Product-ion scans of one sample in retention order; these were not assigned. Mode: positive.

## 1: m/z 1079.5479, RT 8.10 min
184.0730 = 8; 336.0761 = 6; 364.0709 = 9; 412.1559 = 35; 421.1408 = 12; 438.1431 = 18; 440.1875 = 11; 442.2026 = 8; 448.1280 = 7; 453.1831 = 7; 463.1486 = 7; 465.1307 = 85; 466.1343 = 8; 483.2054 = 9; 484.2123 = 7; 609.2598 = 100; 610.2630 = 14; 637.2924 = 30; 662.2997 = 10; 680.3094 = 97; 681.3129 = 17; 882.4454 = 7

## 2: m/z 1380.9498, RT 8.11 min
100.1118 = 26; 166.0855 = 2; 182.1535 = 2; 200.1640 = 17; 210.1482 = 100; 211.1515 = 5; 228.1587 = 46; 229.1620 = 2; 328.2107 = 17; 329.2143 = 1; 428.2628 = 3; 455.3101 = 6; 555.3616 = 11; 556.3646 = 2; 682.4601 = 43; 683.4636 = 7; 699.4861 = 1

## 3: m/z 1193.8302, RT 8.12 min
100.1118 = 27; 166.0855 = 1; 182.1535 = 1; 200.1641 = 16; 210.1483 = 100; 211.1516 = 5; 228.1588 = 43; 229.1621 = 3; 328.2108 = 15; 329.2142 = 1; 428.2628 = 2; 455.3102 = 5; 555.3619 = 9; 556.3651 = 1; 682.4603 = 27; 683.4636 = 5

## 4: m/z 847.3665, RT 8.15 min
105.0698 = 3; 175.1481 = 4; 201.1633 = 7; 229.1946 = 3; 336.0030 = 16; 345.0162 = 6; 350.0553 = 5; 351.0610 = 3; 374.0563 = 4; 392.0656 = 100; 393.0680 = 12; 406.0798 = 3; 424.1277 = 3; 432.0966 = 12; 443.0872 = 3; 448.1281 = 89; 449.1322 = 18; 476.1228 = 21; 477.1254 = 3; 487.1125 = 4; 606.2366 = 7; 650.2634 = 6

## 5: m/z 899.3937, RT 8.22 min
163.0237 = 7; 236.0888 = 8; 336.0757 = 8; 364.0704 = 12; 412.1557 = 41; 421.1409 = 14; 438.1432 = 24; 440.1883 = 13; 442.2027 = 11; 447.1168 = 7; 448.1277 = 11; 458.1635 = 8; 465.1305 = 92; 466.1335 = 11; 483.2059 = 9; 609.2598 = 100; 610.2627 = 22; 637.2911 = 31; 638.2952 = 7; 680.3089 = 76; 681.3118 = 16; 899.3930 = 13

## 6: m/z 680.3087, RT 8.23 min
147.1165 = 7; 270.0416 = 9; 288.0521 = 9; 336.0757 = 10; 364.0705 = 14; 391.0535 = 8; 412.1556 = 36; 421.1407 = 14; 438.1431 = 24; 440.1884 = 12; 442.2030 = 9; 447.1171 = 9; 448.1264 = 9; 453.1826 = 8; 465.1306 = 100; 466.1328 = 13; 483.2057 = 9; 485.2222 = 7; 609.2597 = 73; 610.2631 = 15; 637.2913 = 23; 680.3092 = 31

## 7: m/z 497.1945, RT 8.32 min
219.0670 = 16; 222.0053 = 8; 234.1119 = 7; 240.0157 = 31; 252.1223 = 6; 256.0107 = 6; 258.0270 = 4; 263.0317 = 10; 266.0310 = 9; 284.0418 = 36; 300.0363 = 10; 307.0578 = 15; 412.1399 = 31; 430.1513 = 12; 446.1458 = 26; 453.1680 = 7; 456.1673 = 100; 457.1705 = 18; 469.1624 = 12; 474.1772 = 72; 475.1807 = 11; 497.1934 = 69

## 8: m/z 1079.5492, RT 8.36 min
184.0730 = 11; 364.0708 = 10; 412.1558 = 34; 421.1407 = 9; 438.1434 = 20; 440.1883 = 11; 442.2028 = 9; 448.1267 = 7; 453.1834 = 6; 463.1484 = 6; 465.1306 = 83; 466.1343 = 10; 483.2048 = 10; 484.2134 = 6; 485.2229 = 7; 609.2597 = 100; 610.2626 = 20; 637.2919 = 28; 662.3004 = 9; 680.3088 = 86; 681.3130 = 22; 1079.5443 = 9

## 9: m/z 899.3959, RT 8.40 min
336.0759 = 8; 364.0703 = 11; 412.1557 = 40; 421.1411 = 14; 438.1432 = 22; 440.1878 = 13; 442.2030 = 11; 447.1172 = 8; 448.1270 = 8; 453.1826 = 7; 463.1490 = 7; 465.1305 = 100; 466.1336 = 13; 483.2052 = 8; 485.2215 = 6; 609.2596 = 94; 610.2628 = 20; 637.2911 = 27; 638.2938 = 6; 680.3089 = 69; 681.3118 = 15; 899.3928 = 11

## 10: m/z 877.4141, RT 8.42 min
336.0755 = 17; 364.0704 = 32; 392.0652 = 68; 392.1386 = 15; 406.0800 = 12; 412.1557 = 34; 421.1407 = 16; 435.0834 = 11; 438.1432 = 72; 440.1884 = 13; 448.1275 = 74; 449.1326 = 12; 465.1307 = 100; 466.1335 = 14; 483.2052 = 30; 607.2452 = 21; 609.2598 = 84; 610.2626 = 18; 637.2913 = 25; 662.2992 = 41; 680.3090 = 100; 681.3118 = 27

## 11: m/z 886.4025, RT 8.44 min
201.1634 = 6; 368.0932 = 5; 408.1247 = 14; 409.1314 = 20; 410.1415 = 21; 425.1274 = 12; 426.1350 = 88; 427.1386 = 16; 453.1582 = 15; 454.1666 = 17; 455.1737 = 6; 467.1608 = 6; 469.1539 = 13; 470.1611 = 100; 471.1652 = 21; 511.1875 = 9; 762.3268 = 10; 763.3347 = 5; 806.3562 = 16; 807.3589 = 7; 824.3650 = 9; 868.3930 = 10

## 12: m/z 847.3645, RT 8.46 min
59.0493 = 14; 115.1115 = 3; 173.1531 = 4; 175.1476 = 4; 184.0730 = 7; 201.1633 = 8; 336.0029 = 15; 345.0156 = 5; 350.0546 = 5; 374.0551 = 4; 392.0652 = 100; 393.0682 = 11; 424.1286 = 3; 432.0966 = 12; 433.0993 = 3; 448.1278 = 88; 449.1317 = 15; 476.1224 = 23; 477.1261 = 4; 487.1120 = 3; 606.2358 = 7; 650.2617 = 6

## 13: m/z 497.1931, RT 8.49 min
219.0674 = 16; 222.0052 = 8; 240.0159 = 26; 256.0109 = 5; 258.0258 = 3; 263.0317 = 9; 266.0312 = 7; 284.0419 = 35; 300.0365 = 8; 307.0578 = 13; 412.1405 = 29; 413.1456 = 4; 430.1509 = 11; 446.1459 = 26; 447.1486 = 3; 453.1668 = 6; 456.1673 = 100; 457.1706 = 14; 469.1613 = 12; 474.1772 = 70; 475.1803 = 11; 497.1936 = 70

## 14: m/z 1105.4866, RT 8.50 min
220.0938 = 14; 305.1502 = 28; 360.1930 = 11; 393.1890 = 18; 421.0933 = 35; 422.2286 = 22; 447.1084 = 34; 448.1168 = 43; 465.1193 = 56; 466.1268 = 40; 618.1974 = 17; 644.2128 = 17; 645.2211 = 14; 662.2236 = 83; 663.2283 = 22; 694.2118 = 11; 706.2479 = 100; 707.2557 = 48; 820.3342 = 11; 864.3567 = 31; 908.3843 = 80; 909.3891 = 20

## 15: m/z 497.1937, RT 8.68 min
217.0519 = 5; 219.0674 = 18; 222.0053 = 10; 240.0159 = 33; 256.0104 = 7; 263.0320 = 11; 266.0313 = 10; 284.0418 = 38; 300.0361 = 10; 307.0581 = 15; 412.1402 = 35; 413.1461 = 5; 430.1518 = 13; 446.1452 = 25; 447.1493 = 4; 453.1653 = 7; 456.1675 = 100; 457.1703 = 16; 469.1621 = 13; 474.1771 = 73; 475.1805 = 13; 497.1933 = 67

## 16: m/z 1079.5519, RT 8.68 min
104.1067 = 8; 184.0730 = 16; 364.0699 = 9; 412.1556 = 34; 421.1409 = 12; 438.1429 = 19; 440.1876 = 11; 442.2031 = 7; 448.1272 = 7; 465.1306 = 88; 466.1333 = 12; 483.2052 = 10; 484.2128 = 7; 485.2217 = 7; 609.2598 = 100; 610.2632 = 19; 637.2922 = 30; 638.2953 = 7; 662.2987 = 11; 680.3090 = 97; 681.3127 = 24; 882.4446 = 8

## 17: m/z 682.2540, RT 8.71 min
163.0722 = 4; 177.0879 = 100; 178.0917 = 7; 207.0984 = 53; 208.1017 = 4; 253.1398 = 5; 270.0417 = 2; 283.1505 = 15; 413.1591 = 3; 465.1302 = 4; 466.1329 = 7; 541.3476 = 5; 573.3738 = 6; 585.3745 = 3; 605.4014 = 3; 610.2625 = 9; 611.2659 = 3; 617.3998 = 6; 618.4016 = 3; 638.2996 = 3; 649.4255 = 6; 650.4307 = 3

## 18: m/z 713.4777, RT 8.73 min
81.0697 = 2; 163.0723 = 3; 177.0879 = 100; 178.0919 = 4; 207.0984 = 68; 208.1017 = 3; 253.1400 = 6; 283.1505 = 27; 284.1533 = 2; 301.1610 = 4; 541.3483 = 6; 553.3494 = 2; 573.3735 = 7; 573.4836 = 2; 574.3785 = 2; 585.3743 = 4; 605.4008 = 2; 617.3995 = 7; 618.4035 = 2; 649.4259 = 9; 650.4290 = 2; 681.4521 = 3

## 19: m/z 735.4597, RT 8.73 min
86.0962 = 1; 163.0722 = 1; 177.0878 = 4; 184.0730 = 10; 185.0765 = 1; 207.0984 = 4; 249.1088 = 2; 294.1161 = 1; 295.1501 = 1; 307.1476 = 1; 325.1609 = 5; 337.1584 = 11; 338.1632 = 1; 351.1740 = 1; 357.1876 = 1; 369.1860 = 1; 381.1846 = 6; 383.1999 = 2; 401.2131 = 5; 455.2213 = 2; 703.4309 = 1; 735.4600 = 100

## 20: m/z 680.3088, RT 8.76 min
147.1165 = 7; 177.0879 = 25; 207.0985 = 15; 270.0418 = 9; 288.0522 = 9; 336.0760 = 9; 364.0707 = 11; 412.1558 = 37; 421.1409 = 12; 438.1433 = 22; 440.1878 = 12; 442.2032 = 10; 447.1177 = 8; 448.1265 = 8; 453.1827 = 7; 465.1306 = 100; 466.1336 = 14; 483.2055 = 8; 609.2598 = 82; 610.2626 = 19; 637.2914 = 25; 680.3086 = 30

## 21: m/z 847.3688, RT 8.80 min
175.1474 = 4; 201.1634 = 10; 229.1946 = 4; 336.0030 = 15; 345.0154 = 5; 350.0546 = 3; 351.0624 = 3; 374.0565 = 3; 392.0652 = 100; 393.0680 = 11; 395.0508 = 3; 409.1321 = 3; 432.0967 = 15; 433.1006 = 3; 443.0881 = 3; 448.1279 = 82; 449.1324 = 14; 476.1221 = 20; 477.1250 = 3; 487.1129 = 3; 606.2363 = 8; 650.2646 = 5

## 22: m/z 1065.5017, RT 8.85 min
184.0729 = 15; 395.0512 = 9; 406.0794 = 9; 407.1244 = 6; 412.1596 = 9; 424.1266 = 8; 425.1273 = 25; 426.1340 = 36; 432.0964 = 10; 450.1060 = 7; 451.1131 = 27; 469.1527 = 72; 470.1600 = 51; 471.1601 = 7; 476.1223 = 9; 595.2449 = 33; 604.2203 = 8; 622.2305 = 7; 623.2620 = 10; 666.2588 = 100; 667.2621 = 18; 868.3922 = 10

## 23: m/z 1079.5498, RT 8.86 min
104.1067 = 9; 184.0729 = 17; 364.0702 = 8; 412.1556 = 30; 421.1406 = 10; 438.1429 = 20; 440.1874 = 10; 442.2022 = 8; 448.1267 = 7; 453.1844 = 7; 465.1304 = 77; 466.1350 = 10; 483.2047 = 10; 485.2209 = 7; 609.2593 = 100; 610.2628 = 20; 637.2917 = 28; 638.2951 = 7; 662.2994 = 10; 680.3085 = 97; 681.3123 = 23; 708.3019 = 7

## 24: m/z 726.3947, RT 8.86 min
210.0371 = 2; 297.1452 = 15; 306.1458 = 2; 306.2779 = 5; 307.2819 = 3; 308.2934 = 6; 312.1683 = 7; 313.1759 = 4; 320.1606 = 6; 364.1871 = 100; 365.1907 = 15; 380.1807 = 3; 392.1787 = 5; 397.1845 = 4; 409.2206 = 4; 422.1922 = 33; 423.1957 = 5; 436.2082 = 13; 437.2151 = 5; 438.2234 = 8; 682.3738 = 2; 726.3920 = 14

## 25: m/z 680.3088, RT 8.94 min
147.1164 = 8; 189.1270 = 6; 270.0417 = 9; 288.0520 = 9; 336.0754 = 9; 364.0705 = 11; 391.0544 = 8; 412.1559 = 35; 421.1404 = 14; 438.1431 = 20; 440.1881 = 12; 442.2027 = 11; 447.1181 = 10; 448.1264 = 8; 465.1306 = 100; 466.1335 = 12; 483.2051 = 7; 485.2216 = 7; 609.2596 = 75; 610.2631 = 16; 637.2918 = 22; 680.3090 = 28

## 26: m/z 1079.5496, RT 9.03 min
104.1067 = 14; 184.0730 = 26; 364.0702 = 10; 412.1558 = 32; 421.1408 = 10; 438.1429 = 20; 440.1886 = 11; 442.2028 = 7; 448.1284 = 8; 453.1840 = 7; 465.1305 = 82; 466.1344 = 10; 483.2043 = 11; 484.2134 = 7; 609.2595 = 98; 610.2624 = 19; 637.2922 = 29; 662.2981 = 8; 680.3085 = 100; 681.3154 = 21; 708.3053 = 6; 882.4434 = 6

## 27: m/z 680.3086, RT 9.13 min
147.1165 = 8; 270.0416 = 9; 288.0520 = 10; 336.0758 = 10; 364.0707 = 12; 391.0571 = 8; 412.1560 = 36; 421.1407 = 12; 438.1432 = 22; 440.1883 = 12; 442.2032 = 11; 447.1179 = 9; 448.1267 = 8; 453.1826 = 8; 465.1306 = 100; 466.1332 = 13; 483.2054 = 8; 485.2223 = 7; 609.2598 = 80; 610.2631 = 15; 637.2911 = 25; 680.3094 = 34

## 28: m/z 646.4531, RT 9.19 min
161.0592 = 24; 175.0749 = 28; 203.0697 = 77; 216.1378 = 14; 221.0803 = 49; 231.0646 = 14; 234.1483 = 15; 249.0751 = 28; 249.1476 = 24; 277.1426 = 100; 280.1535 = 30; 295.0806 = 18; 305.1377 = 51; 313.0912 = 14; 323.1482 = 19; 351.2152 = 22; 379.2102 = 63; 414.2593 = 13; 425.2885 = 17; 453.2834 = 17; 474.2806 = 18; 586.4058 = 29

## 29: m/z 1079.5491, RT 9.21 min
104.1067 = 11; 184.0729 = 21; 364.0703 = 9; 412.1558 = 35; 421.1405 = 9; 438.1426 = 19; 440.1881 = 10; 442.2029 = 9; 448.1282 = 7; 453.1846 = 8; 465.1305 = 82; 466.1339 = 11; 476.1167 = 7; 483.2062 = 11; 609.2595 = 100; 610.2625 = 20; 637.2913 = 29; 662.2985 = 10; 680.3083 = 100; 681.3113 = 24; 708.3050 = 8; 882.4456 = 8

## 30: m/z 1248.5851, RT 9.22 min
173.1320 = 5; 199.1477 = 12; 201.1631 = 9; 392.0651 = 44; 432.0946 = 5; 448.1277 = 32; 449.1272 = 7; 450.1725 = 6; 451.1787 = 22; 452.1863 = 12; 491.1436 = 7; 561.1660 = 7; 576.1898 = 21; 577.1968 = 22; 620.2147 = 9; 621.2215 = 10; 773.2934 = 5; 849.3444 = 100; 850.3477 = 22; 1019.4514 = 5; 1051.4825 = 14; 1052.4862 = 5

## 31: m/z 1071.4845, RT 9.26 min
184.0730 = 7; 198.1120 = 13; 319.1656 = 8; 348.1920 = 5; 359.1844 = 7; 360.1919 = 14; 410.1402 = 6; 421.2216 = 6; 432.1229 = 4; 433.1299 = 4; 477.1565 = 11; 533.1699 = 5; 610.2056 = 5; 628.2184 = 36; 629.2253 = 62; 630.2288 = 10; 672.2455 = 22; 673.2511 = 100; 674.2540 = 15; 786.3240 = 4; 830.3538 = 16; 874.3787 = 6

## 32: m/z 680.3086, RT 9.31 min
147.1163 = 7; 189.1269 = 6; 270.0413 = 8; 288.0519 = 8; 336.0753 = 10; 364.0705 = 12; 391.0543 = 7; 412.1557 = 34; 421.1407 = 13; 438.1427 = 20; 440.1874 = 11; 442.2032 = 9; 447.1169 = 10; 453.1820 = 8; 465.1304 = 100; 466.1332 = 13; 483.2047 = 8; 485.2216 = 6; 609.2595 = 72; 610.2627 = 18; 637.2910 = 24; 680.3076 = 31

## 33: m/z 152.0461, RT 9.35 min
69.9932 = 2; 78.9986 = 4; 79.9963 = 1; 88.0040 = 38; 89.0017 = 10; 97.0093 = 16; 98.0070 = 5; 100.0139 = 6; 110.0598 = 3; 111.0199 = 100; 111.0801 = 2; 112.0175 = 28; 115.9637 = 9; 116.9719 = 1; 117.9592 = 2; 120.0251 = 2; 133.9743 = 6; 135.0802 = 2; 135.9698 = 2; 138.9797 = 5; 139.9877 = 1; 140.9752 = 1

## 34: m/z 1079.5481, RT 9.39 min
104.1067 = 12; 175.1477 = 9; 184.0730 = 21; 201.1634 = 7; 364.0707 = 9; 412.1558 = 34; 421.1409 = 11; 438.1423 = 19; 440.1878 = 12; 448.1284 = 9; 465.1305 = 84; 466.1346 = 8; 483.2057 = 10; 506.1317 = 7; 609.2596 = 100; 610.2622 = 13; 637.2917 = 30; 662.2986 = 10; 680.3088 = 100; 681.3110 = 17; 708.3031 = 8; 882.4442 = 8

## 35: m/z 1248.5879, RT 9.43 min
199.1474 = 10; 201.1633 = 8; 392.0648 = 28; 432.0945 = 5; 448.1272 = 23; 449.1279 = 6; 450.1702 = 5; 451.1789 = 16; 452.1853 = 8; 476.1230 = 7; 561.1619 = 5; 576.1893 = 17; 577.1968 = 17; 606.2401 = 5; 620.2161 = 8; 621.2226 = 13; 773.2885 = 6; 818.3267 = 6; 849.3445 = 100; 850.3473 = 28; 1051.4833 = 11; 1052.4865 = 5

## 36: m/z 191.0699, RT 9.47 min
174.0545 = 12; 191.0698 = 100

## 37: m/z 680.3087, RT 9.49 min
147.1164 = 7; 270.0415 = 8; 288.0522 = 8; 336.0754 = 9; 364.0710 = 12; 391.0534 = 7; 412.1557 = 34; 421.1414 = 12; 438.1432 = 21; 440.1884 = 10; 442.2027 = 10; 447.1171 = 8; 448.1265 = 7; 453.1824 = 8; 465.1306 = 100; 466.1339 = 13; 483.2054 = 8; 485.2222 = 7; 609.2597 = 71; 610.2632 = 17; 637.2913 = 22; 680.3047 = 31

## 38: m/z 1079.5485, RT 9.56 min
104.1067 = 9; 184.0730 = 14; 364.0706 = 9; 412.1553 = 34; 421.1409 = 10; 438.1427 = 20; 440.1875 = 10; 442.2016 = 8; 448.1273 = 9; 453.1841 = 7; 465.1305 = 84; 466.1343 = 9; 483.2054 = 10; 484.2135 = 7; 609.2595 = 100; 610.2630 = 16; 637.2915 = 30; 662.2993 = 9; 680.3085 = 92; 681.3123 = 19; 708.3012 = 7; 882.4449 = 8

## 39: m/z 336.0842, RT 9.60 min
67.0542 = 4; 69.0698 = 3; 81.0697 = 5; 95.0853 = 5; 169.9739 = 5; 187.9848 = 9; 197.9679 = 3; 211.0008 = 10; 215.9796 = 5; 229.9589 = 100; 230.9622 = 4; 233.9902 = 14; 238.9954 = 35; 239.9986 = 2; 254.0311 = 3; 257.0061 = 11; 280.0219 = 10; 290.0523 = 7; 295.0576 = 20; 313.0684 = 37; 314.0715 = 4; 336.0844 = 44

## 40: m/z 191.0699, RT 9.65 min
174.0546 = 11; 191.0698 = 100

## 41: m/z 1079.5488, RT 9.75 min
184.0732 = 7; 336.0764 = 7; 364.0715 = 10; 412.1558 = 40; 421.1415 = 10; 438.1430 = 19; 440.1877 = 11; 442.2032 = 8; 447.1176 = 6; 448.1274 = 7; 453.1847 = 8; 465.1306 = 100; 466.1341 = 12; 483.2058 = 11; 484.2140 = 6; 609.2597 = 92; 610.2618 = 17; 637.2916 = 29; 662.2984 = 11; 680.3090 = 83; 681.3138 = 20; 882.4431 = 7

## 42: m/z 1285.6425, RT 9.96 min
408.1238 = 10; 409.1314 = 12; 410.1398 = 13; 425.1257 = 8; 426.1349 = 82; 427.1381 = 22; 453.1569 = 9; 454.1664 = 11; 455.1711 = 5; 467.1613 = 6; 469.1534 = 13; 470.1608 = 100; 471.1643 = 31; 511.1880 = 7; 694.2504 = 7; 762.3286 = 6; 806.3565 = 11; 807.3587 = 9; 824.3676 = 8; 825.3652 = 6; 868.3917 = 23; 869.3938 = 16

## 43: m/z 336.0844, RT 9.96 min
67.0543 = 3; 81.0697 = 4; 95.0854 = 3; 169.9744 = 6; 187.9848 = 9; 197.9687 = 4; 211.0008 = 11; 215.9793 = 6; 229.9589 = 100; 230.9621 = 4; 233.9902 = 14; 238.9955 = 35; 251.1792 = 3; 254.0320 = 4; 257.0061 = 11; 272.0423 = 2; 280.0218 = 12; 290.0521 = 5; 295.0575 = 23; 313.0684 = 41; 314.0713 = 4; 336.0843 = 49

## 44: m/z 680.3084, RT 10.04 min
147.1166 = 6; 189.1271 = 5; 270.0414 = 8; 288.0525 = 8; 336.0753 = 10; 364.0710 = 12; 391.0543 = 8; 412.1557 = 31; 413.1584 = 6; 421.1402 = 11; 438.1429 = 16; 440.1883 = 10; 442.2025 = 8; 447.1179 = 7; 453.1826 = 8; 463.1501 = 6; 465.1306 = 100; 466.1328 = 12; 609.2596 = 63; 610.2631 = 13; 637.2914 = 19; 680.3088 = 24

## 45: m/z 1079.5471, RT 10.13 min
175.1481 = 6; 184.0730 = 6; 336.0766 = 6; 364.0706 = 9; 412.1555 = 37; 421.1417 = 12; 438.1427 = 16; 440.1883 = 12; 442.2034 = 8; 447.1185 = 6; 448.1275 = 6; 453.1829 = 9; 463.1467 = 6; 465.1306 = 91; 466.1341 = 7; 483.2061 = 10; 609.2597 = 97; 610.2621 = 14; 637.2916 = 31; 662.3004 = 9; 680.3085 = 100; 681.3118 = 15

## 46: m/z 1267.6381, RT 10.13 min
368.0923 = 3; 408.1235 = 4; 409.1310 = 3; 410.1401 = 4; 425.1275 = 7; 426.1348 = 60; 427.1380 = 8; 453.1592 = 3; 454.1658 = 5; 467.1624 = 4; 468.1657 = 3; 469.1541 = 15; 470.1608 = 100; 471.1651 = 14; 511.1873 = 10; 694.2504 = 12; 705.2411 = 5; 806.3561 = 8; 824.3653 = 5; 825.3735 = 2; 868.3910 = 44; 869.3958 = 12

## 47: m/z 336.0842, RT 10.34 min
81.0696 = 3; 95.0851 = 3; 169.9738 = 6; 187.9847 = 8; 197.9687 = 3; 211.0005 = 10; 215.9798 = 5; 229.9588 = 100; 230.9618 = 4; 233.9899 = 14; 238.9954 = 34; 239.9981 = 2; 254.0316 = 3; 257.0061 = 10; 272.0425 = 2; 280.0221 = 11; 290.0515 = 7; 295.0574 = 15; 296.0590 = 2; 313.0682 = 33; 314.0700 = 3; 336.0839 = 38

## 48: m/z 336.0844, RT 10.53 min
69.0698 = 1; 70.0334 = 4; 81.0696 = 2; 169.9740 = 5; 179.1427 = 3; 187.9849 = 7; 197.9697 = 4; 211.0008 = 10; 215.9801 = 5; 229.9589 = 100; 230.9625 = 4; 233.9899 = 13; 238.9956 = 35; 254.0317 = 3; 257.0062 = 13; 280.0222 = 10; 290.0525 = 4; 295.0579 = 19; 296.0587 = 2; 313.0688 = 32; 314.0710 = 3; 336.0846 = 36

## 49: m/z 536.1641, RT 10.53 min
73.0469 = 7; 91.0572 = 23; 114.0732 = 5; 149.0450 = 14; 167.0552 = 39; 190.0709 = 6; 223.0641 = 6; 225.0428 = 2; 239.0944 = 7; 281.0497 = 11; 283.0295 = 6; 299.0609 = 100; 300.0614 = 15; 322.0788 = 6; 327.0771 = 6; 344.9757 = 19; 359.0274 = 9; 367.9918 = 5; 383.1396 = 7; 415.0327 = 11; 495.2646 = 7; 503.1066 = 2

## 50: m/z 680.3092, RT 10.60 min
69.9648 = 10; 74.0963 = 50; 175.1476 = 8; 270.0416 = 8; 288.0525 = 10; 336.0753 = 10; 364.0710 = 8; 391.0578 = 7; 412.1555 = 36; 421.1419 = 13; 438.1417 = 18; 440.1896 = 10; 442.2021 = 10; 447.1184 = 7; 453.1825 = 9; 465.1307 = 100; 466.1314 = 13; 485.2205 = 6; 609.2610 = 53; 610.2637 = 11; 637.2943 = 17; 680.3085 = 16

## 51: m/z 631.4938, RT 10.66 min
57.0701 = 3; 226.0984 = 1; 282.1611 = 2; 306.1243 = 4; 324.2078 = 1; 342.2178 = 1; 362.1870 = 17; 363.1895 = 3; 418.2495 = 43; 419.2527 = 7; 474.3120 = 100; 475.3154 = 20; 476.3179 = 2; 530.3748 = 36; 531.3784 = 9; 586.4368 = 29; 587.4400 = 9; 631.4902 = 2

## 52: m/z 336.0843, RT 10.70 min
67.0541 = 2; 81.0697 = 3; 95.0853 = 2; 169.9740 = 5; 187.9845 = 9; 197.9690 = 4; 211.0007 = 11; 215.9802 = 6; 229.9590 = 100; 230.9620 = 5; 233.9904 = 13; 238.9955 = 38; 239.9994 = 3; 254.0322 = 3; 257.0056 = 12; 280.0221 = 11; 290.0520 = 8; 295.0576 = 26; 296.0601 = 3; 313.0685 = 50; 314.0701 = 4; 336.0844 = 62

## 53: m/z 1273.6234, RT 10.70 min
360.1924 = 8; 376.1866 = 6; 431.1138 = 7; 432.1214 = 14; 433.1291 = 21; 465.1227 = 11; 476.1487 = 9; 477.1559 = 40; 478.1565 = 5; 768.3157 = 13; 769.3174 = 5; 771.3020 = 7; 786.3284 = 20; 787.3341 = 100; 788.3374 = 27; 812.3394 = 7; 830.3547 = 59; 831.3604 = 88; 832.3627 = 21; 874.3799 = 20; 875.3867 = 98; 876.3900 = 26

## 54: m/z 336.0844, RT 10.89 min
67.0542 = 2; 69.0700 = 2; 81.0697 = 5; 95.0854 = 5; 109.1010 = 2; 169.9743 = 8; 187.9848 = 12; 197.9685 = 2; 211.0007 = 10; 215.9798 = 6; 229.9588 = 100; 230.9627 = 2; 233.9899 = 16; 238.9955 = 35; 254.0339 = 2; 257.0060 = 12; 280.0220 = 9; 290.0530 = 5; 295.0576 = 15; 296.0599 = 2; 313.0681 = 27; 336.0842 = 33

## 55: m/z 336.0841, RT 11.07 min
67.0543 = 3; 69.0698 = 2; 81.0698 = 4; 93.0697 = 2; 95.0854 = 4; 121.1011 = 2; 123.0442 = 2; 163.1117 = 3; 169.9743 = 5; 187.9846 = 11; 197.9682 = 2; 211.0004 = 9; 215.9795 = 4; 229.9589 = 100; 233.9900 = 14; 238.9958 = 29; 257.0063 = 11; 280.0220 = 9; 290.0526 = 6; 295.0574 = 9; 313.0690 = 16; 336.0840 = 19

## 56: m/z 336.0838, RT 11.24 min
67.0542 = 3; 69.0699 = 2; 81.0696 = 2; 93.0697 = 3; 95.0855 = 2; 169.9742 = 2; 187.9848 = 8; 197.9690 = 5; 211.0003 = 11; 215.9797 = 7; 229.9361 = 3; 229.9589 = 100; 230.9616 = 2; 233.9895 = 12; 238.9953 = 38; 254.0321 = 2; 257.0053 = 10; 280.0227 = 9; 290.0524 = 2; 295.0584 = 11; 313.0677 = 30; 336.0842 = 30

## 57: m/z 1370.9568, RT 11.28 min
327.0759 = 3; 383.1395 = 14; 384.1428 = 3; 439.2017 = 44; 440.2051 = 12; 441.2082 = 1; 495.2643 = 100; 496.2675 = 29; 497.2705 = 4; 551.3268 = 50; 552.3303 = 17; 553.3326 = 2; 607.3890 = 42; 608.3925 = 15; 609.3948 = 2; 663.4509 = 64; 664.4544 = 25; 665.4572 = 4; 708.5078 = 8; 709.5118 = 1

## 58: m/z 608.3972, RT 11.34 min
57.0701 = 21; 114.0548 = 3; 157.0969 = 2; 194.1171 = 5; 251.0455 = 2; 327.0770 = 35; 328.0804 = 9; 383.1394 = 51; 384.1428 = 19; 385.1460 = 2; 439.2019 = 71; 440.2053 = 32; 441.2078 = 3; 453.3055 = 4; 481.3006 = 3; 495.2646 = 100; 496.2679 = 54; 497.2708 = 5; 551.3272 = 38; 552.3307 = 26; 553.3328 = 3; 608.3940 = 9

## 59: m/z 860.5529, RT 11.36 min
81.0698 = 2; 91.0540 = 29; 105.0934 = 1; 181.1003 = 2; 198.1274 = 27; 199.1302 = 2; 226.8484 = 2; 307.1075 = 2; 327.0792 = 2; 383.1401 = 30; 384.1425 = 3; 410.9288 = 1; 439.2022 = 61; 440.2068 = 12; 495.2647 = 100; 496.2678 = 20; 551.3266 = 40; 552.3303 = 9; 607.3890 = 16; 663.4528 = 11; 664.4478 = 2; 676.4355 = 2

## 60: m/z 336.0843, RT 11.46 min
95.0854 = 1; 121.1011 = 1; 169.9743 = 6; 179.1431 = 3; 187.9846 = 9; 197.9694 = 4; 211.0007 = 10; 215.9786 = 5; 229.9588 = 100; 230.9625 = 4; 233.9899 = 16; 238.9955 = 34; 254.0314 = 2; 257.0054 = 12; 257.0802 = 2; 280.0226 = 10; 290.0526 = 8; 291.0530 = 1; 295.0576 = 18; 296.0609 = 1; 313.0684 = 34; 336.0841 = 45

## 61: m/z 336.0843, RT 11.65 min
67.0542 = 2; 81.0698 = 3; 95.0853 = 2; 163.1105 = 1; 169.9740 = 5; 187.9850 = 10; 197.9685 = 3; 211.0007 = 10; 215.9791 = 5; 229.9589 = 100; 230.9617 = 4; 233.9901 = 15; 238.9955 = 35; 254.0315 = 3; 257.0062 = 11; 257.0810 = 2; 280.0221 = 8; 290.0535 = 5; 295.0580 = 16; 313.0684 = 31; 314.0714 = 3; 336.0844 = 37

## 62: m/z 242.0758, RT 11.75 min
69.0699 = 4; 95.0853 = 4; 109.1008 = 4; 114.9551 = 3; 119.0851 = 3; 153.0904 = 4; 154.0936 = 3; 155.0955 = 5; 159.0663 = 4; 161.0814 = 23; 178.9593 = 5; 179.0924 = 12; 182.1062 = 3; 183.0895 = 4; 199.1150 = 18; 200.0932 = 15; 200.1174 = 100; 201.1202 = 6; 201.9753 = 5; 202.1083 = 29; 220.1188 = 22; 242.0762 = 28

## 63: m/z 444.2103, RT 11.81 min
73.0282 = 11; 87.9772 = 2; 107.0856 = 2; 133.0852 = 3; 214.1066 = 4; 275.7292 = 2; 400.1848 = 94; 401.1891 = 18; 444.2110 = 100

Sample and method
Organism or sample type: Alternaria
Acquired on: Q Exactive
Material: fungal culture extract
Extract: ethyl acetate
Time: 3 weeks
Method: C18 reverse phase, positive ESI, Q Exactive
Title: Chemical and Genetic Fungal Diversity
Accession: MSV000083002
